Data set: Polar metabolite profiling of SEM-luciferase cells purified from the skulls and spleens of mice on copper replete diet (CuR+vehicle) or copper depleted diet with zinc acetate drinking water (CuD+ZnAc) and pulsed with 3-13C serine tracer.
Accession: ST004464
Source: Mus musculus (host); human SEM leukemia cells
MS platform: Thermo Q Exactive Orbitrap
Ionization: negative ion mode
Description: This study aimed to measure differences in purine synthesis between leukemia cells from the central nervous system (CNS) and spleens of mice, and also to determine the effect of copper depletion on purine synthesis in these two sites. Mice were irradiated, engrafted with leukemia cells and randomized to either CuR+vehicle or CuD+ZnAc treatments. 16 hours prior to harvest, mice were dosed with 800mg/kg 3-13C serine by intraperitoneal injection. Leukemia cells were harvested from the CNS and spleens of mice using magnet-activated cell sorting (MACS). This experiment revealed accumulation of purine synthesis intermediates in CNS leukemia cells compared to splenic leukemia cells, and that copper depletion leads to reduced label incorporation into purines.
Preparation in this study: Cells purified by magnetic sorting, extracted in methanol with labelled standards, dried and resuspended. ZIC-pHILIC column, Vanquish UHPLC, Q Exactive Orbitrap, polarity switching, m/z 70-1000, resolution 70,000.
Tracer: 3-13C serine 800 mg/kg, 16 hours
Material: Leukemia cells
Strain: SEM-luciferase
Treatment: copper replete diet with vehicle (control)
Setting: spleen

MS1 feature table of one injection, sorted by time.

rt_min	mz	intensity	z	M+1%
6.52	155.001	2.2e6	-	-
6.52	145.052	1.9e6	-	-
6.52	168.984	1.5e6	-	-
6.52	287.059	1.3e6	-	-
6.52	435.080	1.2e6	-	-
6.52	131.035	1.1e6	-	-
6.52	408.060	9.6e5	-	-
6.52	305.052	9.5e5	-	-
6.52	349.060	8.9e5	-	-
6.52	159.067	8.5e5	-	-
6.52	331.049	8.4e5	-	-
6.52	229.977	8.0e5	-	-
6.52	163.062	7.7e5	-	-
6.52	217.036	7.4e5	-	-
6.52	170.010	7.1e5	-	-
6.52	257.968	7.0e5	-	-
6.52	257.996	6.9e5	-	-
6.52	200.018	6.8e5	-	-
6.52	83.025	6.7e5	-	-
6.52	199.010	5.4e5	-	-
6.52	217.987	5.1e5	-	-
6.52	257.971	5.0e5	-	-
6.52	135.987	5.0e5	-	-
6.52	229.036	4.9e5	-	-
6.52	223.046	4.7e5	-	-
6.52	173.046	4.3e5	-	-
6.52	283.069	4.0e5	-	-
6.52	415.009	3.9e5	-	-
6.52	243.062	3.9e5	-	-
6.52	308.991	3.8e5	-	-
6.52	251.078	3.7e5	-	-
6.52	143.072	3.7e5	-	-
6.52	213.992	3.5e5	-	-
6.52	427.941	3.4e5	-	-
6.52	161.036	3.3e5	-	-
6.52	237.125	3.3e5	-	-
6.52	274.980	3.2e5	-	-
6.52	428.934	2.6e5	-	-
6.52	140.036	2.4e5	-	-
6.54	157.124	1.1e6	-	-
6.54	244.008	5.8e5	-	-
6.54	80.012	4.8e5	-	-
6.54	229.997	3.4e5	-	-
6.54	185.046	2.8e5	-	-
6.54	222.099	2.3e5	-	-
6.54	125.995	1.6e5	-	-
6.56	291.009	9.1e5	-	-
6.56	405.049	4.9e5	-	-
6.56	505.065	4.3e5	-	-
6.56	213.002	3.8e5	-	-
6.56	237.077	2.6e5	-	-
6.56	449.075	2.6e5	-	-
6.56	459.060	2.6e5	-	-
6.56	151.002	2.2e5	-	-
6.56	386.036	2.1e5	-	-
6.56	160.025	1.8e5	-	-
6.58	228.000	1.0e6	-	-
6.58	125.901	3.6e5	-	-
6.58	233.067	2.6e5	-	-
6.60	405.086	5.9e5	-	-
6.60	265.148	5.0e5	-	-
6.60	451.091	4.7e5	-	-
6.60	139.994	1.6e5	-	-
6.62	383.116	1.7e6	1	21
6.62	98.490	2.2e5	-	-
6.62	377.074	2.1e5	-	-
6.64	152.981	9.6e5	-	-
6.64	325.999	6.2e5	-	-
6.64	251.998	2.8e5	-	-
6.64	153.992	2.6e5	-	-
6.66	293.176	1.7e6	-	-
6.66	155.001	1.2e6	-	-
6.66	106.041	9.0e5	-	-
6.66	249.062	7.6e5	-	-
6.66	298.157	4.7e5	-	-
6.66	122.025	4.5e5	-	-
6.66	231.983	3.5e5	-	-
6.66	223.025	2.5e5	-	-
6.66	221.155	2.5e5	-	-
6.66	122.968	2.4e5	-	-
6.68	287.053	3.6e6	1	16
6.68	100.986	9.7e5	-	-
6.68	331.068	6.5e5	-	-
6.68	173.093	5.5e5	-	-
6.68	391.089	4.1e5	-	-
6.68	281.249	3.8e5	-	-
6.68	200.021	3.6e5	-	-
6.68	389.074	3.5e5	-	-
6.68	379.090	3.4e5	-	-
6.68	253.093	3.2e5	-	-
6.68	212.018	3.0e5	-	-
6.68	131.018	2.5e5	-	-
6.68	309.985	2.2e5	-	-
6.68	375.058	1.7e5	-	-
6.70	111.020	1.3e6	-	-
6.70	340.204	1.2e6	-	-
6.70	361.079	1.0e6	-	-
6.70	256.237	8.2e5	-	-
6.70	846.592	4.7e5	-	-
6.70	578.932	3.0e5	-	-
6.70	129.056	2.8e5	-	-
6.70	848.607	2.5e5	-	-
6.70	405.069	2.1e5	-	-
6.72	359.049	1.7e6	-	-
6.72	205.160	1.2e6	-	-
6.72	820.575	5.6e5	-	-
6.72	377.059	5.5e5	-	-
6.72	381.032	5.0e5	-	-
6.72	562.995	4.2e5	-	-
6.72	151.997	3.8e5	-	-
6.72	299.881	3.2e5	-	-
6.72	130.999	2.8e5	-	-
6.74	295.886	1.9e6	-	-
6.74	80.965	1.7e6	-	-
6.74	201.052	4.1e5	-	-
6.74	200.986	3.9e5	-	-
6.74	243.180	2.4e5	-	-
6.76	433.081	9.9e5	-	-
6.76	395.065	9.0e5	-	-
6.76	137.941	6.2e5	-	-
6.76	164.039	3.7e5	-	-
6.76	465.107	2.7e5	-	-
6.76	334.999	2.2e5	-	-
6.77	313.165	4.3e5	-	-
6.77	168.018	3.7e5	-	-
6.77	327.191	2.6e5	-	-
6.79	254.698	2.3e6	-	-
6.79	379.070	5.2e5	-	-
6.79	393.536	3.5e5	-	-
6.79	432.084	3.3e5	-	-
6.79	91.030	2.4e5	-	-
6.81	381.049	2.8e6	-	-
6.81	365.054	2.5e6	1	10
6.81	362.042	1.9e6	-	-
6.81	135.945	1.4e6	-	-
6.81	297.884	1.2e6	-	-
6.81	258.023	1.0e6	-	-
6.81	277.038	9.0e5	-	-
6.81	173.082	8.2e5	-	-
6.81	809.127	7.9e5	1	39
6.81	272.023	7.7e5	-	-
6.81	323.080	6.4e5	-	-
6.81	495.081	4.3e5	-	-
6.81	449.076	4.0e5	-	-
6.81	267.073	4.0e5	-	-
6.81	210.034	4.0e5	-	-
6.81	163.077	3.8e5	-	-
6.81	395.000	2.7e5	-	-
6.81	518.964	2.6e5	-	-
6.83	349.015	1.4e6	1	22
6.83	366.074	9.0e5	-	-
6.83	338.063	8.9e5	-	-
6.83	249.043	8.4e5	-	-
6.83	141.020	8.2e5	-	-
6.83	351.075	7.5e5	-	-
6.83	382.552	7.4e5	-	-
6.83	364.058	6.6e5	-	-
6.83	197.996	5.1e5	-	-
6.83	353.037	4.4e5	-	-
6.83	248.701	4.2e5	-	-
6.83	373.063	4.1e5	-	-
6.83	108.992	3.7e5	-	-
6.83	334.059	3.2e5	-	-
6.83	248.080	2.9e5	-	-
6.83	321.064	2.8e5	-	-
6.83	161.046	2.7e5	-	-
6.83	830.098	2.6e5	-	-
6.83	236.106	2.4e5	-	-
6.83	185.046	2.1e5	-	-
6.85	336.328	1.5e6	-	-
6.85	331.054	8.6e5	-	-
6.85	413.073	7.4e5	-	-
6.85	197.977	6.5e5	-	-
6.85	414.542	5.6e5	-	-
6.85	269.213	5.0e5	-	-
6.85	226.182	4.8e5	-	-
6.85	395.045	4.0e5	-	-
6.85	151.994	3.9e5	-	-
6.85	467.086	3.7e5	-	-
6.85	100.988	2.9e5	-	-
6.87	808.124	2.2e6	-	-
6.87	305.025	7.0e5	-	-
6.87	315.034	5.2e5	-	-
6.87	369.086	5.2e5	-	-
6.87	513.076	3.9e5	-	-
6.87	136.994	2.9e5	-	-
6.87	155.976	1.8e5	-	-
6.89	138.968	8.4e5	-	-
6.89	563.044	6.7e5	-	-
6.89	207.013	4.7e5	-	-
6.89	114.020	3.3e5	-	-
6.89	297.244	2.8e5	-	-
6.89	91.022	2.3e5	-	-
6.91	339.075	3.6e6	-	-
6.91	211.002	2.4e6	-	-
6.91	336.063	2.2e6	-	-
6.91	349.040	1.5e6	1	19
6.91	135.025	1.4e6	-	-
6.91	267.026	1.2e6	-	-
6.91	338.974	1.2e6	-	-
6.91	431.058	1.1e6	-	-
6.91	338.079	9.2e5	-	-
6.91	255.033	8.7e5	-	-
6.91	184.961	7.7e5	-	-
6.91	154.963	7.6e5	-	-
6.91	491.095	6.1e5	-	-
6.91	185.007	6.1e5	-	-
6.91	437.072	5.8e5	-	-
6.91	74.007	3.9e5	-	-
6.91	585.025	3.3e5	-	-
6.91	354.058	3.1e5	-	-
6.91	81.046	3.0e5	-	-
6.93	308.068	3.1e6	-	-
6.93	157.012	1.6e6	-	-
6.93	135.034	1.4e6	-	-
6.93	281.058	1.1e6	-	-
6.93	134.048	9.5e5	-	-
6.93	185.969	9.3e5	-	-
6.93	76.970	9.3e5	-	-
6.93	299.063	6.6e5	-	-
6.93	227.202	5.0e5	-	-
6.93	126.968	4.0e5	-	-
6.95	135.036	1.6e6	-	-
6.95	293.050	1.1e6	-	-
6.95	322.995	7.7e5	-	-
6.95	135.037	7.1e5	-	-
6.95	563.950	5.0e5	-	-
6.95	509.019	3.1e5	-	-
6.95	111.995	2.9e5	-	-
6.95	228.951	2.0e5	-	-
6.97	133.015	1.2e6	-	-
6.97	163.019	7.7e5	-	-
6.97	331.029	5.6e5	-	-
6.97	357.069	4.9e5	-	-
6.97	641.018	4.8e5	-	-
6.97	337.332	3.8e5	-	-
6.97	293.069	3.5e5	-	-
6.97	329.073	3.1e5	-	-
6.97	271.068	2.6e5	-	-
6.97	233.048	2.3e5	-	-
6.99	396.972	1.8e6	-	-
6.99	229.959	1.2e6	-	-
6.99	162.041	9.5e5	-	-
6.99	341.019	9.1e5	-	-
6.99	221.082	8.7e5	-	-
6.99	287.040	8.0e5	-	-
6.99	362.055	7.9e5	-	-
6.99	337.049	7.5e5	-	-
6.99	96.978	6.6e5	-	-
6.99	313.024	5.8e5	-	-
6.99	342.981	5.7e5	-	-
6.99	149.046	4.4e5	-	-
6.99	318.997	4.2e5	-	-
6.99	275.003	4.1e5	-	-
6.99	322.049	3.7e5	-	-
6.99	132.031	3.6e5	-	-
6.99	151.981	3.4e5	-	-
6.99	191.016	3.1e5	-	-
6.99	125.002	2.9e5	-	-
6.99	175.010	2.5e5	-	-
6.99	222.982	2.4e5	-	-
6.99	163.062	2.0e5	-	-
6.99	156.031	1.9e5	-	-
7.01	117.020	2.2e6	-	-
7.01	263.058	1.7e6	-	-
7.01	244.028	8.7e5	-	-
7.01	352.058	7.2e5	-	-
7.01	369.014	5.4e5	-	-
7.01	359.024	4.7e5	-	-
7.01	187.023	3.6e5	-	-
7.01	130.999	2.9e5	-	-
7.01	130.051	2.9e5	-	-
7.01	241.218	2.8e5	-	-
7.01	481.024	2.3e5	-	-
7.02	327.058	3.5e6	1	16
7.02	365.994	3.3e6	1	17
7.02	135.025	1.9e6	-	-
7.02	163.018	8.9e5	-	-
7.02	135.073	5.1e5	-	-
7.02	379.070	4.3e5	-	-
7.02	391.069	3.8e5	-	-
7.02	135.021	3.7e5	-	-
7.02	409.100	3.6e5	-	-
7.02	503.006	3.2e5	-	-
7.02	125.007	3.1e5	-	-
7.04	112.988	2.0e6	-	-
7.04	403.063	5.5e5	-	-
7.04	363.095	5.3e5	-	-
7.04	198.986	4.9e5	-	-
7.04	135.072	4.6e5	-	-
7.04	294.180	4.0e5	-	-
7.04	405.008	3.7e5	-	-
7.04	229.036	3.3e5	-	-
7.04	98.490	3.2e5	-	-
7.04	245.982	2.7e5	-	-
7.04	381.990	2.1e5	-	-
7.06	95.980	8.0e5	-	-
7.06	85.005	7.4e5	-	-
7.06	171.007	7.2e5	-	-
7.06	165.020	4.8e5	-	-
7.06	200.986	3.4e5	-	-
7.08	353.054	2.3e6	-	-
7.08	135.026	1.5e6	-	-
7.08	291.053	8.6e5	-	-
7.08	380.053	7.5e5	-	-
7.08	172.958	6.7e5	-	-
7.08	327.181	5.3e5	-	-
7.08	88.041	4.9e5	-	-
7.08	188.025	4.1e5	-	-
7.08	140.982	3.3e5	-	-
7.08	125.900	2.7e5	-	-
7.08	118.015	2.7e5	-	-
7.10	377.035	5.5e5	-	-
7.10	134.988	4.4e5	-	-
7.10	161.036	2.9e5	-	-
7.10	321.064	2.7e5	-	-
7.10	136.004	2.6e5	-	-
7.10	297.244	2.5e5	-	-
7.12	129.022	3.0e5	-	-
7.12	139.004	2.7e5	-	-
7.14	166.055	1.3e6	-	-
7.14	325.095	4.1e5	-	-
7.14	237.125	3.0e5	-	-
7.14	185.046	2.6e5	-	-
7.16	257.037	1.6e6	-	-
7.16	189.022	1.1e6	-	-
7.16	353.091	5.1e5	-	-
7.16	352.070	4.2e5	-	-
7.16	257.030	3.6e5	-	-
7.18	222.981	5.2e5	-	-
7.18	333.045	4.0e5	-	-
7.20	192.989	1.7e6	-	-
7.20	294.992	1.4e6	-	-
7.20	220.984	1.2e6	-	-
7.20	132.057	1.1e6	-	-
7.20	380.066	9.8e5	-	-
7.20	303.003	8.8e5	-	-
7.20	128.983	7.3e5	-	-
7.20	341.976	5.8e5	-	-
7.20	302.053	3.2e5	-	-
7.20	665.123	3.2e5	-	-
7.20	157.052	2.4e5	-	-
7.22	275.048	9.7e5	-	-
7.22	285.026	7.1e5	-	-
7.22	194.986	6.7e5	-	-
7.22	290.993	6.6e5	-	-
7.22	298.988	6.4e5	-	-
7.22	330.062	3.9e5	-	-
7.22	156.968	3.0e5	-	-
7.22	100.988	3.0e5	-	-
7.24	288.998	1.6e6	-	-
7.24	296.989	8.9e5	-	-
7.24	305.016	8.9e5	-	-
7.24	232.984	8.0e5	-	-
7.24	234.981	3.4e5	-	-
7.24	246.026	3.3e5	-	-
7.24	134.989	2.9e5	-	-
7.24	201.078	2.7e5	-	-
7.26	217.049	1.1e6	-	-
7.26	664.120	6.6e5	-	-
7.26	165.045	3.1e5	-	-
7.26	204.970	2.9e5	-	-
7.27	157.037	1.7e6	-	-
7.27	202.973	9.1e5	-	-
7.27	282.055	6.7e5	-	-
7.27	136.863	5.9e5	-	-
7.27	219.046	5.8e5	-	-
7.27	421.077	5.6e5	-	-
7.27	248.055	4.2e5	-	-
7.27	346.047	3.8e5	-	-
7.29	145.062	1.6e6	-	-
7.29	158.994	1.1e6	-	-
7.29	227.016	4.1e5	-	-
7.29	343.053	3.5e5	-	-
7.29	217.036	2.8e5	-	-
7.31	311.063	2.0e6	-	-
7.31	189.004	1.2e6	-	-
7.31	185.010	9.6e5	-	-
7.31	323.044	8.7e5	-	-
7.33	112.988	1.9e6	-	-
7.33	318.052	1.4e6	-	-
7.33	319.032	1.3e6	-	-
7.33	316.037	5.4e5	-	-
7.35	145.006	3.6e6	-	-
7.35	213.982	2.2e6	-	-
7.35	317.033	1.7e6	-	-
7.35	347.044	1.3e6	-	-
7.35	246.058	1.1e6	-	-
7.35	144.990	6.0e5	-	-
7.35	305.033	4.3e5	-	-
7.35	334.058	3.9e5	-	-
7.35	239.004	3.7e5	-	-
7.37	132.868	1.8e6	-	-
7.37	134.865	1.4e6	-	-
7.37	288.042	1.1e6	-	-
7.37	108.902	5.6e5	-	-
7.37	341.074	5.6e5	-	-
7.37	245.007	4.6e5	-	-
7.37	198.005	4.1e5	-	-
7.39	160.992	2.1e6	-	-
